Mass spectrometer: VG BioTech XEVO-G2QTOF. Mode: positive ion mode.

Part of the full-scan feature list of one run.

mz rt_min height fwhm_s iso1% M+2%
163.033 2.17 1.9e2 5 - -
163.039 2.40 2.0e4 3 - -
251.139 2.40 1.8e4 3 - -
234.113 2.40 4.8e3 3 - -
145.028 2.40 4.4e3 3 - -
117.033 2.40 3.3e3 3 9 -
89.107 2.40 2.8e3 3 - -
72.081 2.40 1.5e3 4 - -
89.039 2.40 1.2e3 4 - -
136.047 2.41 2.4e2 2 - -
297.080 2.97 9.6e1 2 - -
709.204 2.97 8.5e1 5 - -
517.149 2.98 6.8e1 5 - -
559.105 3.09 3.0e2 3 - -
410.032 3.09 5.2e1 3 - -
163.038 3.09 8.4e2 4 - -
302.998 3.11 5.1e1 8 - -
140.104 3.23 7.6e1 4 - -
164.043 3.40 1.9e2 4 - -
153.018 4.03 3.2e1 5 - -
177.053 4.15 8.9e2 5 - -
315.143 4.15 3.9e2 5 - -
178.061 4.15 1.2e2 6 - -
145.028 4.21 3.2e2 3 - -
510.191 5.03 1.7e2 4 - -
607.149 5.04 5.4e2 4 - -
608.161 5.04 1.2e2 6 - -
463.169 5.04 4.5e1 3 - -
209.097 5.11 4.1e1 6 - -
491.173 5.15 9.9e1 3 - -
509.183 5.18 5.5e2 7 - -
511.185 5.18 1.1e2 7 - -
173.096 5.18 1.0e2 11 - -
511.192 5.29 2.5e2 5 - -
481.189 5.42 1.8e2 2 - -
510.166 5.42 9.7e1 9 - -
510.195 5.42 9.5e1 6 - -
527.186 5.49 1.8e2 5 - -
546.211 5.49 1.4e2 6 - -
545.188 5.49 1.1e2 7 - -
527.198 5.63 1.6e2 5 - -
1039.394 5.78 3.1e2 8 - -
483.200 5.80 1.9e3 9 - -
529.206 5.80 1.7e3 8 - -
1137.363 5.80 1.6e3 7 - -
511.196 5.80 6.9e2 8 - -
1139.347 5.81 2.9e2 7 56 -
1022.404 5.81 2.4e2 8 - -
465.207 5.81 1.0e2 7 - -
1139.374 5.82 6.3e2 7 - -
530.217 5.83 3.9e2 8 - -
1021.410 5.83 2.0e2 5 - -
1041.378 5.83 6.4e1 5 - -
494.194 5.87 2.8e1 6 - -
243.102 6.62 6.1e1 2 - -
185.100 6.62 5.1e1 3 - -
493.186 6.63 1.2e3 2 31 5
511.189 6.63 1.2e2 2 - -
449.206 6.63 2.6e1 2 - -
494.203 6.64 1.9e2 3 - -
189.089 6.64 3.9e1 3 - -
147.931 12.44 1.5e2 5 - -
141.958 13.14 1.6e2 6 - -
113.964 13.50 3.9e1 6 - -
